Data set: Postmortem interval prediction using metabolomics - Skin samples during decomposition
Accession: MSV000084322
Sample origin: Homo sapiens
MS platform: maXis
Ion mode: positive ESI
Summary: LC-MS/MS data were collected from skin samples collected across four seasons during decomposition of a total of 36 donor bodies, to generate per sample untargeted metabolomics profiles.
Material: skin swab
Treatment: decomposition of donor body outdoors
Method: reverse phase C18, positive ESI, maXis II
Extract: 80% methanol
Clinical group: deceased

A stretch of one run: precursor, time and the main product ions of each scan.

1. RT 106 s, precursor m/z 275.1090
(217.099, 100)
(259.111, 100)
(244.039, 91)
(221.076, 89)
(273.074, 82)
(273.093, 70)
(212.947, 54)
(221.106, 54)
(239.087, 39)

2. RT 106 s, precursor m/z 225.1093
(225.109, 100)
(197.076, 22)
(190.049, 21)
(155.076, 20)
(187.034, 18)
(206.071, 17)
(91.053, 16)
(207.091, 15)
(193.053, 11)
(208.126, 11)

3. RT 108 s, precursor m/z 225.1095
(225.107, 100)
(208.072, 13)
(215.028, 12)
(137.088, 12)
(167.070, 11)
(171.139, 10)
(207.113, 10)
(190.945, 10)
(91.057, 9)
(149.086, 7)
(201.868, 3)

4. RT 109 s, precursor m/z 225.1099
(225.112, 100)
(167.028, 18)
(186.099, 17)
(181.126, 12)
(183.094, 10)
(167.076, 10)
(165.108, 9)
(193.027, 8)
(209.138, 8)
(207.101, 8)
(208.073, 7)

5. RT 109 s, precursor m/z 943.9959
(327.045, 100)
(209.094, 97)
(397.064, 87)
(480.930, 86)
(241.009, 81)
(337.129, 77)
(273.029, 75)
(658.973, 70)
(233.088, 67)
(371.938, 67)
(340.901, 64)
(406.970, 55)
(370.201, 54)
(625.241, 54)
(745.980, 54)
(828.294, 54)
(428.889, 51)
(582.589, 46)
(715.980, 36)
(583.107, 33)
(724.960, 29)
(837.159, 28)
(606.113, 26)
(635.153, 19)

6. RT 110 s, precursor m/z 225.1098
(225.111, 100)
(179.105, 10)
(127.105, 9)
(165.097, 9)
(165.078, 8)
(179.037, 8)
(209.082, 7)
(191.052, 7)
(197.114, 6)
(219.906, 6)
(171.102, 4)

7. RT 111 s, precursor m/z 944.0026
(943.991, 100)
(181.052, 16)
(622.992, 14)
(940.966, 13)
(323.063, 12)
(376.828, 11)
(443.038, 11)
(317.022, 10)
(600.164, 10)
(551.984, 9)
(466.988, 8)
(724.016, 7)
(383.080, 7)
(285.072, 5)
(603.095, 5)

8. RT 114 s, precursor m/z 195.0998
(195.103, 100)
(164.001, 14)
(155.072, 13)
(149.092, 11)
(179.063, 9)
(185.063, 9)
(151.069, 8)

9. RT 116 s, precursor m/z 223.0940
(223.093, 100)
(205.065, 3)
(181.115, 2)
(205.091, 2)
(179.088, 2)
(85.985, 1)
(167.100, 1)

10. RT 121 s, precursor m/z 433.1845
(233.076, 100)
(223.095, 25)
(234.084, 12)
(223.062, 8)
(225.109, 8)
(201.104, 7)
(311.134, 7)
(163.039, 6)
(223.021, 5)
(176.966, 5)
(267.154, 5)
(261.115, 5)
(391.097, 4)
(318.279, 4)
(387.175, 4)
(195.011, 4)
(222.085, 4)
(232.983, 4)
(265.087, 4)
(331.222, 4)
(232.047, 4)
(347.082, 4)
(419.050, 4)
(271.121, 3)
(421.093, 3)
(413.293, 3)
(417.727, 3)

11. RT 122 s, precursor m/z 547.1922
(337.101, 100)
(233.079, 21)
(338.105, 14)
(233.047, 4)
(383.085, 4)

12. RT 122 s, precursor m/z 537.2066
(337.105, 100)
(338.111, 17)
(291.085, 12)
(337.038, 10)
(303.083, 10)
(225.107, 6)
(275.143, 4)
(395.127, 4)
(435.138, 4)
(267.081, 4)
(482.898, 4)
(365.143, 3)
(311.105, 3)
(231.014, 3)
(336.034, 3)
(350.086, 3)

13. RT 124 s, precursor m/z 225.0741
(225.077, 100)
(207.103, 13)
(208.061, 11)
(171.105, 9)
(181.055, 8)
(223.061, 8)
(179.062, 7)
(127.079, 7)
(99.049, 7)
(169.114, 6)
(207.143, 6)
(155.037, 5)
(179.964, 5)
(107.092, 5)
(221.144, 3)
(190.136, 2)
(208.217, 2)

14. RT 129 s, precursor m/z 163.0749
(163.078, 100)
(105.038, 23)
(129.094, 14)

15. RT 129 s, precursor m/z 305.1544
(305.151, 100)
(137.059, 50)
(137.028, 14)
(269.142, 9)
(140.069, 9)
(160.100, 7)
(160.072, 7)
(261.002, 6)
(123.038, 6)
(126.107, 5)
(136.990, 5)
(138.065, 5)
(161.016, 5)
(138.050, 5)
(274.101, 4)
(186.021, 4)
(293.073, 4)
(221.070, 4)
(165.076, 4)
(253.113, 4)
(303.090, 4)
(143.067, 4)
(209.156, 3)
(289.273, 3)
(285.121, 3)
(274.130, 3)
(244.082, 2)
(222.227, 2)

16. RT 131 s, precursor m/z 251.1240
(251.124, 100)
(125.066, 1)
(233.072, 1)
(221.075, 1)
(237.162, 1)
(161.060, 1)
(235.087, 1)
(161.096, 1)
(181.043, 1)
(229.028, 1)
(193.039, 1)
(216.099, 1)
(149.079, 1)
(202.101, 1)
(158.063, 1)
(195.102, 1)
(243.043, 1)
(212.837, 1)
(217.014, 1)
(175.976, 1)
(189.126, 1)
(217.113, 1)
(249.081, 1)
(217.077, 1)
(211.109, 1)
(192.982, 1)

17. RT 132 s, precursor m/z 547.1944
(337.105, 100)
(338.103, 27)
(233.076, 17)
(337.054, 13)
(234.052, 6)
(251.125, 5)
(337.009, 4)
(308.092, 4)
(257.140, 4)
(239.108, 3)
(518.092, 3)
(163.081, 3)
(471.124, 3)
(186.092, 3)
(235.087, 3)

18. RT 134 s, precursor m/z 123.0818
(123.081, 100)
(107.947, 3)

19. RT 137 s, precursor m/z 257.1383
(165.092, 100)
(257.142, 98)
(137.061, 63)
(133.062, 39)
(183.104, 38)
(134.072, 25)
(239.120, 22)
(221.122, 21)
(184.101, 19)
(177.098, 17)
(255.053, 16)
(165.067, 14)
(138.059, 14)
(107.041, 13)
(137.018, 13)
(241.050, 12)
(105.069, 11)
(239.078, 11)
(133.016, 10)
(136.027, 10)
(240.124, 10)
(240.096, 10)
(166.067, 9)
(241.107, 9)
(107.083, 9)
(117.090, 9)
(215.069, 9)
(115.049, 9)
(217.093, 9)
(175.075, 9)
(185.102, 9)
(193.091, 9)
(222.106, 9)
(163.085, 8)
(223.143, 8)
(176.083, 8)

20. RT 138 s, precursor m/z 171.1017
(171.099, 100)
(153.088, 15)
(143.100, 15)
(97.090, 15)
(109.067, 14)
(97.063, 11)
(154.088, 9)
(153.011, 9)
(84.964, 8)
(153.064, 8)
(169.053, 3)

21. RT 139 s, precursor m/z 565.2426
(251.124, 100)
(337.110, 24)
(252.125, 12)
(365.144, 7)
(365.075, 7)
(356.118, 6)
(303.065, 6)
(253.100, 5)
(338.116, 5)
(435.124, 5)
(337.062, 4)
(237.085, 4)
(544.228, 4)
(292.109, 3)
(435.196, 3)
(249.081, 3)

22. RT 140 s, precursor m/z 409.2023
(409.205, 100)
(391.169, 17)
(391.197, 15)
(347.161, 13)
(407.195, 13)
(117.845, 9)
(339.200, 8)
(148.048, 8)
(174.137, 8)
(181.085, 7)
(163.116, 7)
(287.164, 7)
(339.229, 7)
(240.131, 7)
(197.104, 7)
(209.086, 7)
(197.128, 6)
(303.102, 6)
(357.229, 6)
(335.066, 6)
(191.077, 5)
(251.121, 5)
(86.983, 5)
(253.086, 5)
(233.081, 5)
(321.203, 5)
(367.197, 5)
(266.978, 5)
(110.938, 5)
(241.081, 5)
(264.093, 5)
(303.011, 4)
(85.064, 4)
(300.099, 4)
(241.160, 4)
(331.089, 4)

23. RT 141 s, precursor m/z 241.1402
(241.138, 100)
(126.053, 13)
(123.051, 11)
(95.045, 9)
(223.107, 9)
(152.081, 8)
(183.088, 8)
(207.079, 8)
(181.106, 8)
(124.051, 8)
(111.080, 7)
(164.079, 7)
(195.100, 7)
(211.099, 7)
(197.053, 7)
(129.066, 7)
(225.147, 7)
(239.041, 7)
(149.097, 7)
(171.111, 6)
(223.148, 6)
(181.077, 6)
(225.110, 6)
(117.086, 6)
(165.090, 6)
(194.126, 6)
(165.129, 5)
(177.094, 5)
(225.047, 5)
(206.077, 4)
(201.184, 4)
(183.940, 4)

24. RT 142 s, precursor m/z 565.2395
(251.124, 100)
(252.128, 11)
(337.111, 10)
(337.086, 7)
(366.135, 5)
(365.130, 5)
(338.103, 5)
(251.064, 3)
(303.074, 3)
(253.145, 3)

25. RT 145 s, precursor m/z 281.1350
(281.134, 100)
(279.090, 23)
(265.137, 20)
(265.245, 8)
(123.102, 7)
(165.093, 7)
(160.116, 7)
(163.121, 6)
(185.188, 6)
(93.069, 6)
(227.204, 6)
(171.172, 6)
(159.097, 6)
(174.959, 6)
(245.208, 6)
(92.044, 5)
(263.223, 5)
(151.076, 5)
(237.152, 5)
(240.981, 5)
(177.052, 4)
(262.151, 4)
(97.104, 4)
(145.109, 4)
(225.018, 4)
(234.079, 4)
(263.121, 4)
(263.143, 4)
(277.054, 4)
(259.025, 4)
(247.230, 4)
(137.063, 4)
(245.115, 4)
(188.114, 4)
(155.072, 4)
(209.071, 4)

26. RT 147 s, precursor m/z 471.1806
(471.185, 100)
(201.038, 11)
(234.085, 9)
(261.107, 8)
(233.073, 7)
(283.139, 7)
(284.151, 7)
(209.080, 6)
(263.071, 5)
(243.104, 5)
(181.043, 5)
(289.104, 5)
(309.130, 4)
(185.041, 4)
(182.019, 4)
(193.092, 4)
(243.039, 4)
(337.061, 4)
(241.129, 4)
(211.098, 3)
(225.070, 3)
(316.102, 3)
(407.181, 3)
(267.062, 3)
(353.092, 3)
(225.113, 3)
(262.116, 3)
(191.075, 3)
(230.018, 3)
(189.052, 3)
(232.056, 3)
(238.988, 3)
(301.126, 3)
(454.115, 3)
(282.136, 3)
(339.034, 3)

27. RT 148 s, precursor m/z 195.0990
(195.099, 100)
(136.081, 16)
(178.095, 12)
(179.125, 11)
(89.064, 11)
(107.074, 9)
(137.067, 9)
(120.085, 7)
(166.088, 6)
(149.099, 5)

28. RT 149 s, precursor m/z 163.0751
(163.073, 100)
(105.034, 48)
(130.990, 10)
(105.115, 3)

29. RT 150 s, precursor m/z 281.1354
(281.137, 100)
(265.140, 26)
(265.119, 13)
(163.145, 8)
(279.106, 7)
(91.054, 7)
(247.230, 6)
(265.260, 5)
(223.100, 5)
(270.064, 5)
(153.082, 5)
(263.136, 5)
(137.099, 5)
(175.073, 5)
(190.082, 5)
(241.262, 5)
(129.089, 4)
(161.126, 4)
(120.090, 4)
(186.030, 4)
(128.924, 4)
(138.972, 4)
(95.039, 4)
(203.104, 4)
(218.967, 4)
(233.085, 4)
(263.244, 4)
(209.090, 4)
(218.115, 3)
(246.247, 3)
(261.229, 3)
(241.064, 3)
(179.078, 3)
(202.021, 3)
(193.077, 3)
(195.174, 3)

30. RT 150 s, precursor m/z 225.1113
(225.109, 100)
(207.141, 37)
(207.099, 25)
(143.105, 22)
(189.122, 16)
(167.097, 14)
(149.095, 14)
(179.111, 10)
(191.146, 10)
(190.080, 9)
(209.038, 9)
(97.030, 9)
(150.101, 8)
(183.090, 8)
(180.102, 8)
(109.059, 8)
(191.027, 8)
(125.069, 7)
(153.039, 7)
(191.093, 7)
(209.145, 7)
(121.086, 7)
(123.111, 7)
(163.094, 7)
(139.076, 7)
(165.077, 7)
(183.115, 7)
(215.000, 7)
(169.059, 6)
(121.106, 6)
(161.131, 6)
(197.031, 6)
(119.086, 6)
(109.025, 6)
(181.125, 6)
(191.056, 6)

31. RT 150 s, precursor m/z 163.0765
(163.078, 100)
(105.035, 28)
(105.017, 22)
(145.118, 4)

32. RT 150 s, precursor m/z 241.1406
(241.137, 100)
(223.137, 65)
(125.103, 39)
(207.112, 29)
(137.097, 28)
(225.141, 26)
(207.143, 25)
(224.144, 23)
(99.047, 21)
(223.101, 21)
(197.083, 18)
(197.106, 18)
(141.082, 17)
(143.103, 17)
(105.036, 16)
(171.079, 16)
(107.067, 15)
(205.124, 15)
(163.086, 14)
(117.091, 14)
(225.088, 14)
(149.100, 14)
(99.073, 13)
(102.030, 13)
(95.058, 13)
(159.101, 13)
(164.065, 12)
(99.031, 12)
(189.120, 12)
(151.076, 12)
(199.175, 12)
(95.071, 11)
(181.091, 11)
(183.109, 11)
(197.022, 11)
(135.073, 11)

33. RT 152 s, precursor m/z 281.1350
(281.138, 100)
(265.135, 17)
(111.083, 12)
(247.134, 5)
(258.982, 5)
(149.131, 5)
(210.122, 4)
(236.100, 4)
(227.144, 4)
(243.077, 4)
(180.057, 4)
(197.033, 3)
(246.238, 3)
(279.119, 3)
(179.165, 3)
(279.103, 3)
(170.099, 3)
(251.099, 3)
(165.093, 3)
(218.024, 3)
(167.105, 3)
(245.121, 3)
(263.236, 3)
(157.131, 3)
(179.111, 3)
(123.108, 3)
(207.191, 3)
(219.077, 3)
(234.111, 3)
(153.092, 3)
(179.079, 2)
(263.142, 2)
(211.160, 2)
(245.218, 2)
(261.120, 2)
(165.084, 2)

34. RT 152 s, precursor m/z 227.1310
(209.156, 100)
(149.070, 67)
(191.142, 61)
(97.067, 30)
(110.072, 28)
(210.088, 28)
(105.075, 27)
(181.057, 27)
(98.951, 26)
(209.118, 25)
(95.026, 24)
(153.086, 23)
(181.129, 23)
(165.061, 23)
(210.166, 23)
(185.102, 22)
(149.048, 22)
(179.041, 21)
(211.083, 20)
(129.058, 19)
(182.044, 19)
(209.081, 18)
(105.031, 18)
(191.059, 17)
(211.111, 16)
(213.981, 16)
(140.008, 16)
(110.101, 14)
(163.076, 14)
(211.053, 14)
(167.035, 13)
(175.080, 11)
(99.046, 11)
(208.149, 10)
(181.194, 8)
(213.049, 7)

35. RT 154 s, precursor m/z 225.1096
(99.043, 100)
(207.127, 98)
(189.131, 76)
(155.074, 68)
(181.152, 66)
(207.015, 66)
(207.148, 63)
(153.053, 59)
(207.106, 57)
(189.094, 55)
(183.068, 54)
(179.146, 53)
(198.126, 53)
(123.081, 48)
(182.080, 48)
(209.083, 48)
(95.085, 47)
(162.100, 47)
(179.097, 47)
(184.983, 46)
(196.087, 45)
(208.102, 44)
(163.111, 34)
(145.089, 28)

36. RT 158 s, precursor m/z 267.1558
(267.155, 100)
(249.110, 25)
(232.124, 11)
(213.119, 11)
(231.130, 10)
(265.134, 9)
(249.147, 9)
(108.080, 7)
(175.101, 6)
(189.090, 5)
(203.023, 5)
(236.028, 5)
(226.045, 5)
(223.113, 5)
(204.145, 5)
(203.097, 5)
(132.107, 5)
(216.063, 5)
(227.205, 5)
(141.088, 5)
(179.146, 5)
(171.083, 4)
(185.036, 4)
(191.097, 4)
(237.027, 4)
(98.108, 4)
(213.074, 4)
(119.084, 4)
(213.092, 4)
(109.097, 4)
(126.069, 4)
(220.086, 3)
(249.018, 3)
(248.949, 3)
(187.114, 3)
(189.115, 3)

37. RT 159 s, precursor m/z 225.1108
(225.109, 100)
(99.045, 35)
(143.109, 9)
(209.139, 9)
(206.128, 7)
(167.102, 6)
(178.088, 6)
(186.033, 6)
(107.090, 5)
(121.103, 5)
(207.053, 5)
(95.085, 5)
(207.140, 5)
(173.129, 5)
(125.052, 4)
(181.104, 4)
(139.044, 4)
(195.980, 4)
(149.131, 4)
(155.095, 4)
(151.095, 4)
(149.074, 4)
(110.060, 4)
(121.033, 4)
(151.042, 4)
(191.144, 4)
(97.064, 3)
(207.114, 3)
(129.088, 3)
(149.100, 3)
(171.140, 3)
(153.074, 3)
(164.999, 2)
(222.039, 2)
(197.153, 2)
(208.134, 2)

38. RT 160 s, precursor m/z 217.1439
(217.144, 100)
(158.981, 11)
(178.989, 10)
(200.111, 10)
(181.094, 10)
(105.039, 9)
(215.041, 9)
(155.063, 8)
(115.029, 8)
(139.081, 7)
(161.063, 7)
(172.009, 6)
(201.158, 6)
(180.984, 6)
(129.062, 6)
(169.049, 6)
(199.096, 5)
(201.101, 2)

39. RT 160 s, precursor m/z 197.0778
(137.099, 100)
(105.034, 96)
(85.063, 83)
(123.064, 83)
(175.024, 82)
(91.044, 79)
(125.050, 76)
(179.106, 73)
(127.007, 71)
(109.062, 70)
(153.011, 63)
(181.122, 61)
(178.064, 56)
(179.135, 54)
(167.106, 43)

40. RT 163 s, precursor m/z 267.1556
(267.155, 100)
(249.110, 72)
(249.149, 11)
(250.114, 11)
(231.138, 9)
(249.059, 9)
(231.097, 9)
(159.080, 7)
(251.136, 7)
(121.071, 6)
(265.154, 6)
(105.026, 5)
(187.078, 5)
(238.101, 5)
(209.114, 5)
(103.058, 5)
(161.093, 4)
(137.123, 4)
(207.029, 4)
(249.032, 4)
(171.062, 4)
(232.171, 4)
(113.028, 4)
(195.097, 4)
(175.070, 4)
(227.091, 4)
(233.035, 4)
(265.110, 4)
(151.105, 3)
(204.043, 3)
(211.108, 3)
(237.038, 3)
(221.080, 3)
(165.062, 3)
(191.106, 3)
(197.011, 3)
